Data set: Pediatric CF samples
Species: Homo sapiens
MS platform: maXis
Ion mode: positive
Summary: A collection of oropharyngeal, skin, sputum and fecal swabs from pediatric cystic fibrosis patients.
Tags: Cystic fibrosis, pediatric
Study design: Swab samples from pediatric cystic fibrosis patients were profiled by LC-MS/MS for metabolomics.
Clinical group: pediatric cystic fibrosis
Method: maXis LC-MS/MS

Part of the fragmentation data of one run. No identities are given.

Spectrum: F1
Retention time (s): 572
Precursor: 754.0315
n | ProductMz | abundance
--- | --- | ---
1 | 99.0745 | 20
2 | 115.0741 | 14
3 | 126.0968 | 12
4 | 159.1355 | 16
5 | 175.1322 | 22
6 | 193.1386 | 16
7 | 233.1689 | 15
8 | 337.1031 | 100
9 | 338.0997 | 12
10 | 407.2990 | 10
11 | 443.2737 | 55
12 | 477.3260 | 12
13 | 503.3135 | 10
14 | 679.4561 | 15
15 | 750.6133 | 14
16 | 751.4217 | 17
17 | 751.5389 | 14
18 | 752.4229 | 11

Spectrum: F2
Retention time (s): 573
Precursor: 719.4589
n | ProductMz | abundance
--- | --- | ---
1 | 157.1189 | 12
2 | 215.1563 | 12
3 | 227.1263 | 16
4 | 237.0050 | 23
5 | 264.9982 | 12
6 | 311.0003 | 15
7 | 311.0681 | 12
8 | 337.1026 | 100
9 | 338.1017 | 15
10 | 365.1319 | 14
11 | 367.1346 | 35
12 | 395.1397 | 16
13 | 397.2192 | 13
14 | 423.1966 | 17
15 | 525.2716 | 16
16 | 667.3339 | 19
17 | 717.4856 | 14
18 | 719.4664 | 83

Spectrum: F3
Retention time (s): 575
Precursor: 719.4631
n | ProductMz | abundance
--- | --- | ---
1 | 236.9994 | 14
2 | 239.0144 | 10
3 | 264.9942 | 32
4 | 293.0619 | 30
5 | 310.9959 | 16
6 | 311.0719 | 17
7 | 337.1008 | 19
8 | 339.0687 | 13
9 | 367.1373 | 42
10 | 368.1400 | 12
11 | 395.2075 | 10
12 | 413.1447 | 15
13 | 423.1988 | 31
14 | 437.2099 | 11
15 | 469.2035 | 13
16 | 525.2667 | 23
17 | 531.3662 | 21
18 | 719.4658 | 100

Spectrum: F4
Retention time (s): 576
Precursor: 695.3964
n | ProductMz | abundance
--- | --- | ---
1 | 175.1308 | 3
2 | 212.0312 | 3
3 | 301.0055 | 4
4 | 455.3481 | 4
5 | 465.2109 | 5
6 | 505.3475 | 7
7 | 521.2667 | 5
8 | 537.2640 | 4
9 | 593.3232 | 16
10 | 594.3241 | 9
11 | 598.8850 | 3
12 | 621.3197 | 8
13 | 637.3087 | 4
14 | 639.3358 | 6
15 | 692.4558 | 4
16 | 693.3820 | 6
17 | 693.4572 | 32
18 | 695.3979 | 100

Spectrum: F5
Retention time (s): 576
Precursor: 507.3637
n | ProductMz | abundance
--- | --- | ---
1 | 133.0811 | 7
2 | 151.1430 | 7
3 | 173.0872 | 8
4 | 196.1057 | 6
5 | 211.0917 | 5
6 | 293.2181 | 5
7 | 349.1772 | 5
8 | 359.2587 | 6
9 | 365.1362 | 9
10 | 388.2921 | 5
11 | 431.3609 | 6
12 | 449.3268 | 8
13 | 473.4300 | 6
14 | 489.3672 | 5
15 | 493.3956 | 5
16 | 504.3801 | 11
17 | 505.3752 | 32
18 | 507.3618 | 100

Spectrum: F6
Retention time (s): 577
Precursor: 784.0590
n | ProductMz | abundance
--- | --- | ---
1 | 99.0752 | 29
2 | 117.0857 | 83
3 | 157.1168 | 38
4 | 159.1322 | 28
5 | 175.1291 | 93
6 | 186.1203 | 41
7 | 215.1406 | 57
8 | 233.1726 | 100
9 | 244.1625 | 24
10 | 273.1853 | 39
11 | 291.2134 | 54
12 | 389.2509 | 51
13 | 425.3091 | 24
14 | 447.2914 | 45
15 | 505.3350 | 29
16 | 563.3759 | 40
17 | 621.4137 | 33
18 | 784.0593 | 34

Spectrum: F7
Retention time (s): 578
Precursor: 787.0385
n | ProductMz | abundance
--- | --- | ---
1 | 117.0867 | 44
2 | 175.1281 | 37
3 | 186.1213 | 42
4 | 233.1722 | 29
5 | 244.1620 | 18
6 | 273.1861 | 19
7 | 302.2054 | 18
8 | 337.1009 | 29
9 | 389.2421 | 25
10 | 447.2932 | 32
11 | 505.3339 | 38
12 | 563.3743 | 32
13 | 621.4123 | 20
14 | 737.4901 | 17
15 | 784.0633 | 27
16 | 784.5677 | 42
17 | 785.0604 | 22
18 | 787.0380 | 100

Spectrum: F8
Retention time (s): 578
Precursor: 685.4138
n | ProductMz | abundance
--- | --- | ---
1 | 223.0184 | 20
2 | 225.0368 | 13
3 | 227.1219 | 13
4 | 248.9989 | 19
5 | 252.9963 | 6
6 | 267.0068 | 13
7 | 295.0070 | 27
8 | 297.0226 | 100
9 | 298.0218 | 7
10 | 315.0346 | 31
11 | 323.0798 | 7
12 | 339.2839 | 6
13 | 373.2137 | 6
14 | 497.3837 | 7
15 | 528.3400 | 5
16 | 649.6084 | 6
17 | 682.4670 | 5
18 | 683.4618 | 7

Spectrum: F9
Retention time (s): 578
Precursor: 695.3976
n | ProductMz | abundance
--- | --- | ---
1 | 134.9963 | 4
2 | 149.0942 | 5
3 | 177.1096 | 4
4 | 243.0959 | 4
5 | 286.1427 | 4
6 | 385.2309 | 5
7 | 419.1971 | 4
8 | 481.2220 | 4
9 | 493.3965 | 3
10 | 519.2441 | 5
11 | 521.2667 | 6
12 | 565.2606 | 4
13 | 593.3306 | 12
14 | 621.3176 | 11
15 | 639.3326 | 5
16 | 691.4868 | 4
17 | 693.4619 | 21
18 | 695.3967 | 100

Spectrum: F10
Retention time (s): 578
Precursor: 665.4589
n | ProductMz | abundance
--- | --- | ---
1 | 211.0944 | 10
2 | 227.1246 | 8
3 | 277.2169 | 5
4 | 309.2813 | 8
5 | 311.2939 | 10
6 | 337.1092 | 8
7 | 365.1340 | 8
8 | 409.2221 | 16
9 | 410.2248 | 15
10 | 477.3613 | 8
11 | 505.3478 | 15
12 | 506.3523 | 6
13 | 599.4296 | 19
14 | 600.4316 | 6
15 | 621.3991 | 7
16 | 663.4092 | 31
17 | 663.4786 | 33
18 | 665.4617 | 100

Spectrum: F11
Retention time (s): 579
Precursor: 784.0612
n | ProductMz | abundance
--- | --- | ---
1 | 99.0745 | 27
2 | 117.0863 | 53
3 | 157.1166 | 42
4 | 175.1286 | 100
5 | 186.1215 | 48
6 | 233.1704 | 62
7 | 244.1635 | 22
8 | 291.2128 | 57
9 | 389.2483 | 31
10 | 447.2921 | 42
11 | 505.3367 | 28
12 | 541.3948 | 20
13 | 563.3787 | 55
14 | 621.4199 | 31
15 | 679.4619 | 40
16 | 737.4980 | 20
17 | 782.0825 | 22
18 | 784.0644 | 38

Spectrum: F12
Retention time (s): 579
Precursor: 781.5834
n | ProductMz | abundance
--- | --- | ---
1 | 117.0860 | 41
2 | 157.1191 | 29
3 | 175.1299 | 91
4 | 186.1218 | 32
5 | 215.1434 | 34
6 | 233.1722 | 100
7 | 262.1927 | 20
8 | 273.1862 | 20
9 | 291.2148 | 43
10 | 337.1036 | 21
11 | 389.2491 | 25
12 | 407.3088 | 26
13 | 447.2862 | 26
14 | 465.3412 | 26
15 | 505.3293 | 24
16 | 621.4165 | 24
17 | 779.4518 | 20
18 | 781.5791 | 24

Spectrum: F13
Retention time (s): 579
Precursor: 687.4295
n | ProductMz | abundance
--- | --- | ---
1 | 179.0310 | 11
2 | 211.0200 | 8
3 | 223.0185 | 10
4 | 225.0362 | 14
5 | 229.0325 | 9
6 | 249.0049 | 7
7 | 267.0153 | 7
8 | 269.0287 | 9
9 | 283.0044 | 12
10 | 295.0050 | 7
11 | 297.0222 | 100
12 | 298.0289 | 9
13 | 301.0127 | 10
14 | 315.0314 | 68
15 | 316.0383 | 12
16 | 371.1020 | 7
17 | 685.4775 | 7
18 | 685.4985 | 9

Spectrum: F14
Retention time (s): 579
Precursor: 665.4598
n | ProductMz | abundance
--- | --- | ---
1 | 177.0823 | 8
2 | 209.0771 | 9
3 | 263.1505 | 10
4 | 267.1181 | 16
5 | 295.2065 | 9
6 | 309.2755 | 13
7 | 311.2896 | 13
8 | 365.1332 | 23
9 | 409.2242 | 13
10 | 478.3533 | 8
11 | 505.3531 | 10
12 | 599.4302 | 67
13 | 600.4316 | 30
14 | 621.4049 | 14
15 | 662.4682 | 10
16 | 663.4310 | 38
17 | 663.4869 | 30
18 | 665.4656 | 100

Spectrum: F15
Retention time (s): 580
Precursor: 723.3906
n | ProductMz | abundance
--- | --- | ---
1 | 157.1194 | 3
2 | 175.1281 | 3
3 | 233.1717 | 2
4 | 325.1750 | 2
5 | 337.1024 | 14
6 | 338.1024 | 2
7 | 365.1337 | 2
8 | 447.2898 | 2
9 | 521.2650 | 2
10 | 555.2099 | 2
11 | 563.3803 | 2
12 | 599.4279 | 3
13 | 611.2682 | 7
14 | 667.3276 | 15
15 | 668.3378 | 5
16 | 679.4598 | 2
17 | 721.4144 | 9
18 | 723.3916 | 100

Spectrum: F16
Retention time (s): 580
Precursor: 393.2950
n | ProductMz | abundance
--- | --- | ---
1 | 107.0798 | 5
2 | 119.0815 | 3
3 | 121.0177 | 2
4 | 121.0622 | 3
5 | 135.1111 | 4
6 | 147.9863 | 4
7 | 149.0198 | 100
8 | 149.0657 | 4
9 | 150.0225 | 13
10 | 203.0856 | 4
11 | 228.1881 | 4
12 | 255.1998 | 3
13 | 391.2486 | 4
14 | 393.3000 | 11

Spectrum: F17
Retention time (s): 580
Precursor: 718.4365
n | ProductMz | abundance
--- | --- | ---
1 | 117.0859 | 9
2 | 236.9994 | 10
3 | 239.0894 | 19
4 | 255.0165 | 9
5 | 267.0863 | 10
6 | 283.2594 | 9
7 | 293.0642 | 16
8 | 295.1549 | 24
9 | 311.0762 | 16
10 | 323.1471 | 47
11 | 339.0704 | 11
12 | 367.1385 | 21
13 | 397.2175 | 20
14 | 423.1988 | 100
15 | 424.2006 | 21
16 | 497.2736 | 38
17 | 498.2817 | 14
18 | 525.2712 | 10

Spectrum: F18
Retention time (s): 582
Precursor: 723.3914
n | ProductMz | abundance
--- | --- | ---
1 | 117.0878 | 2
2 | 149.0553 | 7
3 | 175.1277 | 4
4 | 337.1024 | 100
5 | 338.1093 | 2
6 | 413.2651 | 17
7 | 414.2715 | 3
8 | 667.3318 | 8
9 | 668.3398 | 2
10 | 721.4066 | 4
11 | 723.3866 | 40

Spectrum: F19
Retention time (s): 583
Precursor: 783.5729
n | ProductMz | abundance
--- | --- | ---
1 | 117.0870 | 5
2 | 157.1185 | 2
3 | 175.1302 | 4
4 | 233.1711 | 3
5 | 301.1372 | 3
6 | 389.2505 | 3
7 | 393.2953 | 100
8 | 394.2986 | 26
9 | 395.3029 | 3
10 | 413.2648 | 57
11 | 414.2676 | 16
12 | 415.2705 | 4
13 | 505.3329 | 2
14 | 563.3740 | 2

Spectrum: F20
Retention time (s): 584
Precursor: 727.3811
n | ProductMz | abundance
--- | --- | ---
1 | 337.1031 | 100
2 | 338.1067 | 18
3 | 413.2636 | 3
4 | 668.3364 | 2
5 | 723.3935 | 6
6 | 724.3967 | 10
7 | 725.3948 | 5

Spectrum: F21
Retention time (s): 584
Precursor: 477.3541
n | ProductMz | abundance
--- | --- | ---
1 | 87.0400 | 5
2 | 109.0658 | 7
3 | 109.0959 | 5
4 | 145.1007 | 5
5 | 147.0271 | 4
6 | 155.0626 | 5
7 | 167.0661 | 5
8 | 169.0892 | 6
9 | 177.1275 | 6
10 | 193.0831 | 5
11 | 221.1167 | 6
12 | 232.2068 | 6
13 | 248.1339 | 4
14 | 249.1146 | 5
15 | 345.1504 | 8
16 | 413.2688 | 5
17 | 477.3515 | 100

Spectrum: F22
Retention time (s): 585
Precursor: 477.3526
n | ProductMz | abundance
--- | --- | ---
1 | 113.0587 | 5
2 | 185.0972 | 4
3 | 193.0810 | 6
4 | 223.1674 | 4
5 | 243.1724 | 3
6 | 291.1031 | 4
7 | 390.2538 | 4
8 | 424.3178 | 4
9 | 475.2934 | 4
10 | 475.3710 | 3
11 | 477.3519 | 100

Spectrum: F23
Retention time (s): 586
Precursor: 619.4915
n | ProductMz | abundance
--- | --- | ---
1 | 95.0818 | 10
2 | 183.2106 | 8
3 | 197.1332 | 8
4 | 203.1640 | 7
5 | 233.0747 | 16
6 | 269.2461 | 8
7 | 311.2849 | 9
8 | 319.2292 | 27
9 | 321.2363 | 15
10 | 322.2440 | 13
11 | 335.1746 | 7
12 | 365.1386 | 11
13 | 601.4929 | 13
14 | 602.4673 | 7
15 | 616.4608 | 10
16 | 617.3937 | 10
17 | 617.4712 | 100
18 | 619.4879 | 91

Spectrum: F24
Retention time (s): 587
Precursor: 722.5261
n | ProductMz | abundance
--- | --- | ---
1 | 115.0730 | 30
2 | 117.0891 | 61
3 | 157.1211 | 40
4 | 175.1321 | 77
5 | 215.1424 | 33
6 | 233.1714 | 56
7 | 244.1637 | 23
8 | 283.2583 | 43
9 | 291.2174 | 25
10 | 337.1047 | 100
11 | 425.3094 | 23
12 | 447.2902 | 39
13 | 505.3302 | 34
14 | 563.3761 | 23
15 | 564.3755 | 24
16 | 621.4241 | 28
17 | 679.4560 | 23
18 | 719.4808 | 22

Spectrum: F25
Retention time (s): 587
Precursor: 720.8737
n | ProductMz | abundance
--- | --- | ---
1 | 108.0824 | 21
2 | 115.0708 | 70
3 | 117.0849 | 45
4 | 157.1217 | 23
5 | 158.1216 | 30
6 | 175.1297 | 78
7 | 204.1501 | 25
8 | 233.1722 | 100
9 | 273.1883 | 23
10 | 283.2592 | 40
11 | 291.2137 | 59
12 | 349.2528 | 22
13 | 380.2384 | 21
14 | 497.2654 | 23
15 | 505.3335 | 58
16 | 563.3713 | 40
17 | 621.3273 | 22
18 | 680.4672 | 22

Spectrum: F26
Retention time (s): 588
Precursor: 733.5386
n | ProductMz | abundance
--- | --- | ---
1 | 109.0607 | 6
2 | 141.1307 | 5
3 | 171.0585 | 6
4 | 277.0342 | 5
5 | 279.0400 | 5
6 | 337.0986 | 30
7 | 338.1157 | 8
8 | 339.1080 | 7
9 | 365.1320 | 50
10 | 366.1373 | 19
11 | 415.3692 | 6
12 | 506.3238 | 5
13 | 556.4509 | 6
14 | 599.4128 | 12
15 | 631.5148 | 6
16 | 712.5735 | 5
17 | 731.4676 | 20
18 | 733.5419 | 100

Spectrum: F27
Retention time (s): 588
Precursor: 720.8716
n | ProductMz | abundance
--- | --- | ---
1 | 115.0735 | 23
2 | 117.0856 | 40
3 | 137.1017 | 24
4 | 157.1176 | 31
5 | 175.1286 | 51
6 | 215.1441 | 19
7 | 233.1704 | 100
8 | 244.1622 | 20
9 | 283.2573 | 23
10 | 291.2118 | 46
11 | 447.2896 | 42
12 | 505.3333 | 36
13 | 563.3732 | 34
14 | 621.3214 | 17
15 | 621.4194 | 33
16 | 674.4998 | 25
17 | 679.4579 | 23
18 | 718.5565 | 19

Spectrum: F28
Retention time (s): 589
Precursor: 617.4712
n | ProductMz | abundance
--- | --- | ---
1 | 153.0375 | 7
2 | 261.1421 | 11
3 | 269.2458 | 7
4 | 283.2656 | 7
5 | 311.2865 | 16
6 | 312.3008 | 11
7 | 319.2183 | 59
8 | 320.2198 | 13
9 | 321.2330 | 18
10 | 335.1790 | 10
11 | 335.2137 | 8
12 | 377.3120 | 9
13 | 409.3481 | 17
14 | 491.3665 | 7
15 | 601.4714 | 6
16 | 615.4521 | 30
17 | 615.5663 | 10
18 | 617.4689 | 100

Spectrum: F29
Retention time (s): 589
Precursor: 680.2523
n | ProductMz | abundance
--- | --- | ---
1 | 171.1370 | 2
2 | 227.2000 | 2
3 | 337.1031 | 56
4 | 338.1078 | 10
5 | 365.1341 | 100
6 | 365.1841 | 4
7 | 366.1387 | 26
8 | 677.4641 | 2

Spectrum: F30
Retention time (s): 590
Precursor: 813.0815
n | ProductMz | abundance
--- | --- | ---
1 | 115.0701 | 19
2 | 117.0862 | 72
3 | 157.1191 | 30
4 | 175.1297 | 100
5 | 186.1208 | 34
6 | 215.1433 | 24
7 | 233.1724 | 46
8 | 235.1556 | 20
9 | 273.1810 | 28
10 | 291.2145 | 42
11 | 389.2609 | 24
12 | 407.3011 | 24
13 | 413.2576 | 21
14 | 447.2967 | 33
15 | 505.3349 | 22
16 | 563.3694 | 32
17 | 679.4570 | 24
18 | 813.0695 | 41

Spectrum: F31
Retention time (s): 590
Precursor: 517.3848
n | ProductMz | abundance
--- | --- | ---
1 | 123.1167 | 5
2 | 133.0760 | 4
3 | 145.0938 | 6
4 | 216.1740 | 4
5 | 234.1099 | 4
6 | 235.1352 | 5
7 | 255.2257 | 10
8 | 261.1422 | 100
9 | 262.1452 | 16
10 | 281.1404 | 4
11 | 284.1750 | 4
12 | 319.2199 | 4
13 | 361.2712 | 4
14 | 400.1483 | 4
15 | 471.2841 | 4
16 | 481.3068 | 4
17 | 515.3557 | 4
18 | 517.3870 | 33

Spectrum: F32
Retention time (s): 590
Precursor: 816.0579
n | ProductMz | abundance
--- | --- | ---
1 | 157.1183 | 26
2 | 175.1293 | 17
3 | 186.1221 | 23
4 | 233.1717 | 21
5 | 244.1641 | 29
6 | 273.1892 | 16
7 | 302.2049 | 18
8 | 389.2425 | 20
9 | 447.2908 | 26
10 | 505.3295 | 21
11 | 563.3738 | 16
12 | 679.4598 | 30
13 | 795.5438 | 19
14 | 813.0862 | 34
15 | 813.5870 | 45
16 | 813.6353 | 37
17 | 814.0762 | 17
18 | 816.0609 | 100

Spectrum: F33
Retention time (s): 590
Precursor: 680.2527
n | ProductMz | abundance
--- | --- | ---
1 | 337.1032 | 44
2 | 338.1087 | 8
3 | 365.1344 | 100
4 | 366.1400 | 16
5 | 367.1380 | 3
6 | 677.4749 | 3

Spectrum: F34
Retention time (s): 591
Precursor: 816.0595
n | ProductMz | abundance
--- | --- | ---
1 | 115.0729 | 20
2 | 117.0854 | 24
3 | 157.0991 | 25
4 | 157.1179 | 30
5 | 175.1275 | 20
6 | 186.1215 | 40
7 | 215.1416 | 20
8 | 233.1706 | 22
9 | 273.1826 | 50
10 | 291.2096 | 20
11 | 389.2507 | 34
12 | 447.2912 | 28
13 | 505.3334 | 21
14 | 563.3750 | 33
15 | 621.4181 | 23
16 | 813.5779 | 75
17 | 814.0937 | 21
18 | 816.0625 | 100

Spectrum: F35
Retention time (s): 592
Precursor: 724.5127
n | ProductMz | abundance
--- | --- | ---
1 | 115.0696 | 19
2 | 117.0876 | 50
3 | 157.1173 | 41
4 | 175.1293 | 56
5 | 233.1718 | 100
6 | 244.1613 | 29
7 | 283.2620 | 45
8 | 337.1075 | 32
9 | 371.2395 | 22
10 | 389.2462 | 39
11 | 447.2860 | 56
12 | 467.3118 | 26
13 | 496.3245 | 19
14 | 505.3368 | 82
15 | 525.3549 | 25
16 | 563.3691 | 40
17 | 621.4126 | 23
18 | 680.4578 | 35

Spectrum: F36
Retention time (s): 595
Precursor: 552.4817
n | ProductMz | abundance
--- | --- | ---
1 | 81.0667 | 6
2 | 125.0949 | 5
3 | 127.1458 | 10
4 | 133.0801 | 31
5 | 143.0814 | 5
6 | 149.1266 | 9
7 | 177.1045 | 7
8 | 178.1137 | 6
9 | 203.1727 | 5
10 | 213.1590 | 5
11 | 233.1166 | 6
12 | 283.1699 | 10
13 | 351.2238 | 6
14 | 365.1264 | 5
15 | 397.2841 | 6
16 | 505.3251 | 5
17 | 549.5535 | 5
18 | 550.6287 | 100

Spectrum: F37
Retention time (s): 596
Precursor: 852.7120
n | ProductMz | abundance
--- | --- | ---
1 | 84.9177 | 5
2 | 133.0813 | 5
3 | 141.0861 | 5
4 | 219.9142 | 5
5 | 283.2620 | 100
6 | 284.2663 | 20
7 | 295.2364 | 7
8 | 327.2795 | 8
9 | 337.0956 | 6
10 | 447.3157 | 5
11 | 533.3783 | 5
12 | 534.3751 | 5
13 | 535.3903 | 8
14 | 652.5881 | 6
15 | 816.0419 | 5
16 | 849.5852 | 7
17 | 849.6948 | 7
18 | 852.7082 | 33

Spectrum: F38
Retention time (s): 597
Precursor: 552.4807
n | ProductMz | abundance
--- | --- | ---
1 | 89.0525 | 7
2 | 133.0821 | 13
3 | 147.0778 | 4
4 | 153.0869 | 4
5 | 157.1152 | 4
6 | 167.0862 | 4
7 | 169.1933 | 4
8 | 177.1091 | 6
9 | 241.1472 | 4
10 | 251.1272 | 5
11 | 265.1314 | 4
12 | 283.1712 | 9
13 | 337.1066 | 4
14 | 341.3387 | 5
15 | 468.3055 | 6
16 | 535.4508 | 6
17 | 550.3973 | 3
18 | 550.6277 | 100

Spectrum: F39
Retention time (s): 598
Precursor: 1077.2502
n | ProductMz | abundance
--- | --- | ---
1 | 117.0888 | 23
2 | 157.1180 | 12
3 | 175.1276 | 39
4 | 186.1196 | 21
5 | 235.1611 | 11
6 | 273.1837 | 26
7 | 282.1886 | 11
8 | 476.3279 | 12
9 | 563.8912 | 13
10 | 737.4871 | 11
11 | 795.5438 | 21
12 | 853.5806 | 15
13 | 1072.7599 | 12
14 | 1073.8259 | 11
15 | 1074.2662 | 89
16 | 1074.7733 | 90
17 | 1075.2744 | 79
18 | 1077.2494 | 100

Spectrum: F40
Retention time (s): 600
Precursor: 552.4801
n | ProductMz | abundance
--- | --- | ---
1 | 93.0571 | 5
2 | 117.0502 | 6
3 | 126.0700 | 5
4 | 133.0859 | 9
5 | 135.1261 | 5
6 | 141.0903 | 5
7 | 151.0724 | 7
8 | 171.0979 | 5
9 | 227.1990 | 21
10 | 234.1229 | 5
11 | 277.2160 | 6
12 | 278.3077 | 5
13 | 293.2172 | 5
14 | 293.2726 | 5
15 | 397.2911 | 5
16 | 549.4836 | 5
17 | 550.4813 | 6
18 | 550.6283 | 100

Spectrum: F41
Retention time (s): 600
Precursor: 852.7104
n | ProductMz | abundance
--- | --- | ---
1 | 133.0796 | 6
2 | 138.0838 | 6
3 | 179.1085 | 6
4 | 183.2067 | 6
5 | 245.2320 | 6
6 | 283.2624 | 100
7 | 284.2650 | 14
8 | 286.2656 | 6
9 | 321.2359 | 8
10 | 372.3215 | 6
11 | 529.3755 | 7
12 | 533.3835 | 10
13 | 534.3852 | 20
14 | 535.3853 | 16
15 | 652.5840 | 6
16 | 849.6357 | 6
17 | 850.6638 | 10
18 | 852.7113 | 28

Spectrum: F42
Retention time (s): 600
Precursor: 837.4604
n | ProductMz | abundance
--- | --- | ---
1 | 117.0879 | 14
2 | 157.1201 | 10
3 | 175.1241 | 9
4 | 177.1092 | 9
5 | 309.2794 | 100
6 | 310.2812 | 18
7 | 311.2983 | 15
8 | 337.0992 | 9
9 | 339.2594 | 9
10 | 621.3483 | 9
11 | 770.5536 | 12
12 | 777.5591 | 8
13 | 835.4738 | 23
14 | 835.5528 | 12
15 | 835.5822 | 13
16 | 835.6315 | 11
17 | 835.7120 | 9
18 | 837.4648 | 87

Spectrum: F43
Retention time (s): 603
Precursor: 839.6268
n | ProductMz | abundance
--- | --- | ---
1 | 117.0855 | 21
2 | 157.1190 | 19
3 | 186.1220 | 9
4 | 215.1608 | 7
5 | 233.1711 | 17
6 | 291.2116 | 18
7 | 309.2253 | 8
8 | 328.7479 | 10
9 | 349.2597 | 10
10 | 447.2897 | 9
11 | 505.3349 | 17
12 | 679.4629 | 9
13 | 737.5007 | 7
14 | 831.6249 | 11
15 | 836.5017 | 15
16 | 837.4620 | 100
17 | 837.7247 | 8
18 | 839.6389 | 30

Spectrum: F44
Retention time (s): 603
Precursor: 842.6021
n | ProductMz | abundance
--- | --- | ---
1 | 117.0866 | 38
2 | 157.1193 | 40
3 | 175.1304 | 100
4 | 186.1230 | 34
5 | 204.1508 | 25
6 | 233.1701 | 86
7 | 273.1839 | 50
8 | 291.2146 | 78
9 | 349.2557 | 26
10 | 389.2492 | 26
11 | 737.4906 | 31
12 | 838.4658 | 49
13 | 839.4661 | 28
14 | 839.6180 | 47
15 | 839.6526 | 40
16 | 840.1121 | 33
17 | 840.6584 | 23
18 | 842.5960 | 68

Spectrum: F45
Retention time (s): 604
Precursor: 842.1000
n | ProductMz | abundance
--- | --- | ---
1 | 117.0868 | 71
2 | 157.1198 | 51
3 | 175.1304 | 90
4 | 186.1234 | 35
5 | 233.1704 | 92
6 | 234.1739 | 37
7 | 244.1627 | 59
8 | 291.2104 | 96
9 | 331.2268 | 37
10 | 389.2487 | 35
11 | 429.3707 | 48
12 | 563.3735 | 41
13 | 621.4098 | 59
14 | 679.4611 | 44
15 | 838.4618 | 100
16 | 839.4705 | 87
17 | 839.6483 | 77
18 | 842.0942 | 54

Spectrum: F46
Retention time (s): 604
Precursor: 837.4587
n | ProductMz | abundance
--- | --- | ---
1 | 115.0714 | 7
2 | 117.0857 | 13
3 | 157.1216 | 4
4 | 175.1293 | 14
5 | 197.1098 | 5
6 | 233.1743 | 5
7 | 291.2138 | 9
8 | 309.2792 | 19
9 | 310.2805 | 7
10 | 521.4073 | 5
11 | 538.2735 | 4
12 | 640.3371 | 4
13 | 737.5006 | 6
14 | 781.4025 | 5
15 | 834.6971 | 7
16 | 835.4830 | 30
17 | 835.5910 | 5
18 | 837.4608 | 100

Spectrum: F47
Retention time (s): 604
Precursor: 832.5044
n | ProductMz | abundance
--- | --- | ---
1 | 117.0867 | 13
2 | 262.2498 | 14
3 | 279.0797 | 15
4 | 309.2763 | 100
5 | 310.2817 | 20
6 | 339.0295 | 12
7 | 353.1613 | 12
8 | 365.0117 | 14
9 | 367.0307 | 20
10 | 379.1381 | 15
11 | 435.1959 | 12
12 | 481.2053 | 20
13 | 537.2701 | 58
14 | 538.2719 | 22
15 | 639.3356 | 56
16 | 640.3408 | 22
17 | 829.6349 | 13
18 | 830.6326 | 12

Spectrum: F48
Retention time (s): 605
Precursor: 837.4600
n | ProductMz | abundance
--- | --- | ---
1 | 115.0693 | 5
2 | 117.0856 | 15
3 | 175.1296 | 12
4 | 233.1711 | 14
5 | 291.2138 | 12
6 | 309.2773 | 29
7 | 310.2819 | 9
8 | 311.2954 | 4
9 | 407.2962 | 4
10 | 447.2937 | 6
11 | 505.3352 | 4
12 | 558.4133 | 6
13 | 621.4202 | 4
14 | 679.4618 | 4
15 | 835.4828 | 25
16 | 835.5501 | 5
17 | 835.6987 | 5
18 | 837.4613 | 100

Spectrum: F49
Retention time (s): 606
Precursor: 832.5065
n | ProductMz | abundance
--- | --- | ---
1 | 117.0865 | 14
2 | 309.2755 | 100
3 | 310.2768 | 23
4 | 335.1469 | 28
5 | 379.1453 | 14
6 | 389.2486 | 16
7 | 435.1982 | 20
8 | 481.2024 | 26
9 | 509.2028 | 20
10 | 509.2730 | 16
11 | 537.2681 | 96
12 | 538.2751 | 26
13 | 539.2784 | 14
14 | 611.3386 | 23
15 | 639.3334 | 88
16 | 640.3420 | 29
17 | 829.6274 | 15
18 | 830.6235 | 15

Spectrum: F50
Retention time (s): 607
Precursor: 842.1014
n | ProductMz | abundance
--- | --- | ---
1 | 117.0878 | 84
2 | 157.1183 | 40
3 | 175.1296 | 79
4 | 186.1212 | 51
5 | 215.1415 | 39
6 | 233.1717 | 100
7 | 244.1635 | 52
8 | 262.1915 | 31
9 | 273.1830 | 42
10 | 291.2138 | 45
11 | 331.2263 | 31
12 | 389.2492 | 40
13 | 447.2931 | 27
14 | 465.3403 | 27
15 | 838.4604 | 84
16 | 839.4593 | 43
17 | 839.6306 | 33
18 | 842.0992 | 56

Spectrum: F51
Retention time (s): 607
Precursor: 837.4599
n | ProductMz | abundance
--- | --- | ---
1 | 87.0391 | 3
2 | 115.0714 | 4
3 | 117.0864 | 10
4 | 157.1209 | 7
5 | 175.1298 | 14
6 | 233.1720 | 16
7 | 309.2749 | 17
8 | 310.2798 | 4
9 | 349.2560 | 5
10 | 389.2486 | 4
11 | 447.2856 | 4
12 | 538.2653 | 3
13 | 621.4167 | 3
14 | 781.3943 | 5
15 | 834.6964 | 3
16 | 835.4777 | 16
17 | 835.7084 | 4
18 | 837.4584 | 100

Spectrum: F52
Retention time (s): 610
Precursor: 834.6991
n | ProductMz | abundance
--- | --- | ---
1 | 97.0655 | 6
2 | 115.0720 | 19
3 | 117.0874 | 18
4 | 157.1231 | 8
5 | 175.1270 | 12
6 | 177.1065 | 7
7 | 233.1704 | 17
8 | 251.1775 | 6
9 | 309.2773 | 100
10 | 310.2806 | 20
11 | 337.2346 | 6
12 | 365.1355 | 7
13 | 537.2639 | 10
14 | 538.2825 | 8
15 | 548.4133 | 10
16 | 563.3764 | 12
17 | 831.5773 | 8
18 | 834.7036 | 16

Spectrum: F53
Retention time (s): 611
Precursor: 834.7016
n | ProductMz | abundance
--- | --- | ---
1 | 115.0695 | 6
2 | 117.0872 | 18
3 | 133.0798 | 6
4 | 175.1272 | 20
5 | 177.1098 | 7
6 | 183.2066 | 5
7 | 233.1735 | 8
8 | 309.2765 | 100
9 | 310.2777 | 23
10 | 365.1359 | 5
11 | 367.2711 | 6
12 | 389.2464 | 9
13 | 445.2796 | 8
14 | 447.2924 | 12
15 | 639.3271 | 6
16 | 831.6926 | 6
17 | 832.5978 | 5
18 | 834.6956 | 23

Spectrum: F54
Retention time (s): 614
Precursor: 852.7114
n | ProductMz | abundance
--- | --- | ---
1 | 93.0649 | 8
2 | 103.0718 | 6
3 | 149.1342 | 5
4 | 175.0927 | 5
5 | 183.2038 | 6
6 | 193.1905 | 5
7 | 283.2619 | 100
8 | 284.2681 | 18
9 | 296.1468 | 5
10 | 395.3703 | 6
11 | 421.3664 | 5
12 | 507.3644 | 5
13 | 541.3652 | 5
14 | 849.6556 | 7
15 | 849.7042 | 5
16 | 850.5162 | 5
17 | 850.7130 | 6
18 | 852.7064 | 20

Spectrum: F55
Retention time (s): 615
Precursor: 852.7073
n | ProductMz | abundance
--- | --- | ---
1 | 97.0997 | 7
2 | 115.0713 | 7
3 | 127.1419 | 9
4 | 133.0974 | 7
5 | 149.0928 | 7
6 | 183.2067 | 7
7 | 188.0927 | 7
8 | 189.0812 | 7
9 | 199.1606 | 8
10 | 283.2598 | 100
11 | 284.2618 | 18
12 | 386.7863 | 7
13 | 511.3664 | 6
14 | 541.3353 | 7
15 | 849.5051 | 6
16 | 849.5901 | 7
17 | 850.5945 | 9
18 | 852.7142 | 46

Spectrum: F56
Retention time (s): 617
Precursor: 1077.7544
n | ProductMz | abundance
--- | --- | ---
1 | 99.0754 | 14
2 | 158.1205 | 11
3 | 215.1613 | 24
4 | 235.1585 | 26
5 | 244.1626 | 18
6 | 293.2447 | 12
7 | 303.2013 | 19
8 | 322.2174 | 14
9 | 331.2164 | 13
10 | 337.1041 | 11
11 | 351.7543 | 11
12 | 737.4979 | 13
13 | 1073.8159 | 12
14 | 1074.2720 | 13
15 | 1074.7617 | 67
16 | 1075.2737 | 100
17 | 1075.7842 | 30
18 | 1077.7566 | 46

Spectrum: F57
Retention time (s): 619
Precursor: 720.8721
n | ProductMz | abundance
--- | --- | ---
1 | 115.0711 | 33
2 | 117.0869 | 64
3 | 157.1187 | 38
4 | 175.1296 | 81
5 | 186.1228 | 30
6 | 215.1465 | 29
7 | 233.1724 | 100
8 | 244.1647 | 27
9 | 283.2611 | 92
10 | 284.2653 | 28
11 | 291.2127 | 45
12 | 302.2076 | 22
13 | 389.2536 | 24
14 | 447.2913 | 60
15 | 505.3356 | 26
16 | 563.3745 | 29
17 | 621.4176 | 40
18 | 679.4595 | 44

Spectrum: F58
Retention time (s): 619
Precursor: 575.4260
n | ProductMz | abundance
--- | --- | ---
1 | 95.0770 | 9
2 | 111.0816 | 8
3 | 185.1506 | 17
4 | 199.1646 | 6
5 | 261.1046 | 23
6 | 317.1689 | 32
7 | 319.1873 | 100
8 | 320.1849 | 12
9 | 334.8301 | 6
10 | 337.1029 | 15
11 | 365.1319 | 24
12 | 366.1297 | 6
13 | 505.3831 | 6
14 | 555.4561 | 6
15 | 559.4244 | 7
16 | 572.4686 | 6
17 | 573.4106 | 31
18 | 575.4227 | 86

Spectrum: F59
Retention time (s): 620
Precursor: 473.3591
n | ProductMz | abundance
--- | --- | ---
1 | 93.0580 | 6
2 | 130.0710 | 8
3 | 161.1359 | 6
4 | 185.1531 | 10
5 | 192.1704 | 5
6 | 197.0058 | 8
7 | 217.1122 | 5
8 | 223.0646 | 6
9 | 225.1660 | 7
10 | 257.1890 | 5
11 | 277.2471 | 6
12 | 295.3006 | 5
13 | 337.0985 | 13
14 | 337.2503 | 6
15 | 369.3306 | 7
16 | 432.3116 | 6
17 | 455.3055 | 7
18 | 473.3552 | 100

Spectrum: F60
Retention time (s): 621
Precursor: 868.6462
n | ProductMz | abundance
--- | --- | ---
1 | 101.0916 | 27
2 | 117.0875 | 65
3 | 157.1204 | 40
4 | 175.1301 | 100
5 | 215.1623 | 34
6 | 233.1719 | 94
7 | 244.1613 | 30
8 | 270.7044 | 23
9 | 291.2152 | 49
10 | 299.7260 | 32
11 | 389.2483 | 24
12 | 407.2979 | 30
13 | 447.2958 | 27
14 | 563.3751 | 31
15 | 708.6412 | 29
16 | 737.5133 | 25
17 | 795.5359 | 30
18 | 868.6484 | 98

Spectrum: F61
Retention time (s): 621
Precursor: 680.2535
n | ProductMz | abundance
--- | --- | ---
1 | 283.2595 | 4
2 | 284.2637 | 2
3 | 337.1021 | 42
4 | 338.1057 | 7
5 | 365.1345 | 100
6 | 366.1383 | 19
7 | 367.1352 | 2

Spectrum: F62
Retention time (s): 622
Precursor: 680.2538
n | ProductMz | abundance
--- | --- | ---
1 | 283.2599 | 6
2 | 284.2624 | 3
3 | 337.1013 | 43
4 | 338.1082 | 7
5 | 365.1350 | 100
6 | 366.1370 | 21
7 | 367.1376 | 3

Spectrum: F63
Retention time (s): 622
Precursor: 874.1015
n | ProductMz | abundance
--- | --- | ---
1 | 159.1377 | 13
2 | 175.1285 | 35
3 | 186.1207 | 25
4 | 233.1711 | 22
5 | 244.1617 | 31
6 | 331.7265 | 13
7 | 360.2465 | 20
8 | 389.2518 | 15
9 | 447.2922 | 18
10 | 505.3300 | 19
11 | 563.3720 | 13
12 | 621.4225 | 31
13 | 679.4610 | 27
14 | 737.5059 | 23
15 | 871.1271 | 22
16 | 871.6261 | 90
17 | 872.1301 | 29
18 | 874.1058 | 100

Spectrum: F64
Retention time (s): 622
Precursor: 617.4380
n | ProductMz | abundance
--- | --- | ---
1 | 112.0813 | 5
2 | 125.0846 | 5
3 | 184.8777 | 5
4 | 199.1673 | 6
5 | 218.1817 | 5
6 | 233.0704 | 6
7 | 255.2225 | 5
8 | 277.2133 | 5
9 | 311.2946 | 5
10 | 312.2890 | 6
11 | 322.2435 | 5
12 | 331.1526 | 8
13 | 333.1658 | 17
14 | 334.1675 | 9
15 | 335.2177 | 11
16 | 411.3539 | 8
17 | 615.4178 | 22
18 | 617.4360 | 100

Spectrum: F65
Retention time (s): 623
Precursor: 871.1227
n | ProductMz | abundance
--- | --- | ---
1 | 117.0864 | 99
2 | 157.1182 | 47
3 | 175.1297 | 90
4 | 186.1209 | 88
5 | 215.1425 | 65
6 | 233.1714 | 100
7 | 244.1645 | 85
8 | 291.2155 | 58
9 | 302.2042 | 59
10 | 331.2252 | 39
11 | 389.2513 | 32
12 | 447.2925 | 36
13 | 505.3328 | 35
14 | 621.4149 | 40
15 | 679.4597 | 38
16 | 737.5018 | 34
17 | 868.6482 | 33
18 | 871.1210 | 80

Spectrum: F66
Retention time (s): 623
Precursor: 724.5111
n | ProductMz | abundance
--- | --- | ---
1 | 115.0695 | 36
2 | 117.0872 | 55
3 | 137.1027 | 26
4 | 157.1178 | 43
5 | 175.1288 | 67
6 | 215.1461 | 51
7 | 233.1732 | 59
8 | 273.1851 | 31
9 | 283.2612 | 100
10 | 291.2163 | 33
11 | 389.2501 | 57
12 | 447.2903 | 54
13 | 505.3319 | 79
14 | 563.3741 | 40
15 | 621.4093 | 58
16 | 679.4548 | 50
17 | 721.6410 | 39
18 | 722.6291 | 28

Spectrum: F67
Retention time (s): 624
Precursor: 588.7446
n | ProductMz | abundance
--- | --- | ---
1 | 117.0864 | 46
2 | 175.1311 | 76
3 | 231.1625 | 31
4 | 233.1690 | 48
5 | 279.2233 | 42
6 | 307.1888 | 31
7 | 313.1917 | 33
8 | 317.1700 | 59
9 | 331.2072 | 39
10 | 380.7437 | 33
11 | 389.2440 | 62
12 | 445.2773 | 42
13 | 447.2898 | 100
14 | 503.3157 | 45
15 | 505.3360 | 63
16 | 553.4766 | 35
17 | 563.3802 | 93
18 | 564.3657 | 36

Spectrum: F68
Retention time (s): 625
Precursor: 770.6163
n | ProductMz | abundance
--- | --- | ---
1 | 133.0806 | 9
2 | 180.0746 | 9
3 | 199.1645 | 19
4 | 226.9453 | 15
5 | 263.1659 | 9
6 | 283.2636 | 14
7 | 284.2672 | 14
8 | 293.2069 | 11
9 | 317.1650 | 9
10 | 337.1046 | 21
11 | 365.1320 | 10
12 | 560.5495 | 9
13 | 621.4067 | 9
14 | 723.6362 | 9
15 | 735.5962 | 9
16 | 767.6047 | 11
17 | 768.5704 | 10
18 | 770.6143 | 100

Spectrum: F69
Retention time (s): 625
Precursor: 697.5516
n | ProductMz | abundance
--- | --- | ---
1 | 93.0661 | 6
2 | 147.1053 | 7
3 | 151.1069 | 10
4 | 158.9583 | 13
5 | 173.1353 | 7
6 | 174.1023 | 7
7 | 177.0922 | 7
8 | 233.0728 | 8
9 | 261.1046 | 7
10 | 285.2721 | 6
11 | 309.2666 | 8
12 | 359.1773 | 7
13 | 387.2493 | 20
14 | 403.2879 | 8
15 | 412.2911 | 6
16 | 583.8794 | 6
17 | 695.5433 | 42
18 | 697.5551 | 100

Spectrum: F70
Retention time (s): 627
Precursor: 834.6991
n | ProductMz | abundance
--- | --- | ---
1 | 115.0723 | 3
2 | 133.0824 | 8
3 | 161.1186 | 3
4 | 164.1093 | 3
5 | 226.9486 | 4
6 | 295.2264 | 4
7 | 296.1890 | 3
8 | 307.2604 | 4
9 | 309.2759 | 100
10 | 310.2789 | 31
11 | 312.2870 | 6
12 | 491.3631 | 4
13 | 634.5834 | 3
14 | 830.6320 | 3
15 | 831.5588 | 5
16 | 832.6058 | 7
17 | 832.6733 | 7
18 | 834.6995 | 27

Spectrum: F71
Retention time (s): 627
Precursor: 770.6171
n | ProductMz | abundance
--- | --- | ---
1 | 133.0755 | 7
2 | 151.1341 | 7
3 | 187.1097 | 8
4 | 199.1653 | 23
5 | 277.2338 | 7
6 | 283.2593 | 23
7 | 283.3166 | 7
8 | 284.2579 | 25
9 | 293.2139 | 7
10 | 327.2658 | 8
11 | 337.1009 | 10
12 | 363.1754 | 7
13 | 409.3875 | 7
14 | 411.3925 | 7
15 | 425.3734 | 7
16 | 572.5499 | 7
17 | 767.5651 | 8
18 | 770.6213 | 100

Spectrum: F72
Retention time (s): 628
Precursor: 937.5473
n | ProductMz | abundance
--- | --- | ---
1 | 161.1276 | 2
2 | 183.2002 | 2
3 | 259.1568 | 2
4 | 283.2642 | 2
5 | 307.2646 | 6
6 | 309.2778 | 2
7 | 343.2284 | 2
8 | 395.0190 | 3
9 | 413.0303 | 3
10 | 414.0341 | 2
11 | 469.0957 | 4
12 | 637.4958 | 2
13 | 657.2974 | 2
14 | 712.3622 | 2
15 | 935.5314 | 39
16 | 935.6757 | 5
17 | 935.7318 | 2
18 | 937.5453 | 100

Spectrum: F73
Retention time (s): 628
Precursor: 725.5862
n | ProductMz | abundance
--- | --- | ---
1 | 117.0852 | 14
2 | 157.1193 | 8
3 | 175.1303 | 9
4 | 233.1708 | 11
5 | 283.2616 | 12
6 | 284.2640 | 10
7 | 285.2720 | 9
8 | 389.2477 | 15
9 | 411.3576 | 9
10 | 447.2874 | 19
11 | 496.3276 | 12
12 | 505.3304 | 13
13 | 563.3727 | 11
14 | 621.4188 | 10
15 | 679.4557 | 17
16 | 722.6349 | 10
17 | 723.5415 | 9
18 | 725.5827 | 100

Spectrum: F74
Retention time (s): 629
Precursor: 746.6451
n | ProductMz | abundance
--- | --- | ---
1 | 133.0830 | 4
2 | 307.2634 | 6
3 | 309.2762 | 100
4 | 310.2756 | 15
5 | 311.2965 | 10
6 | 313.1871 | 5
7 | 351.2157 | 5
8 | 365.1320 | 6
9 | 389.2491 | 4
10 | 438.2818 | 5
11 | 467.8038 | 6
12 | 679.5990 | 5
13 | 725.8316 | 7
14 | 743.5209 | 6
15 | 743.5664 | 6
16 | 744.5046 | 7
17 | 744.5519 | 7
18 | 746.6475 | 7
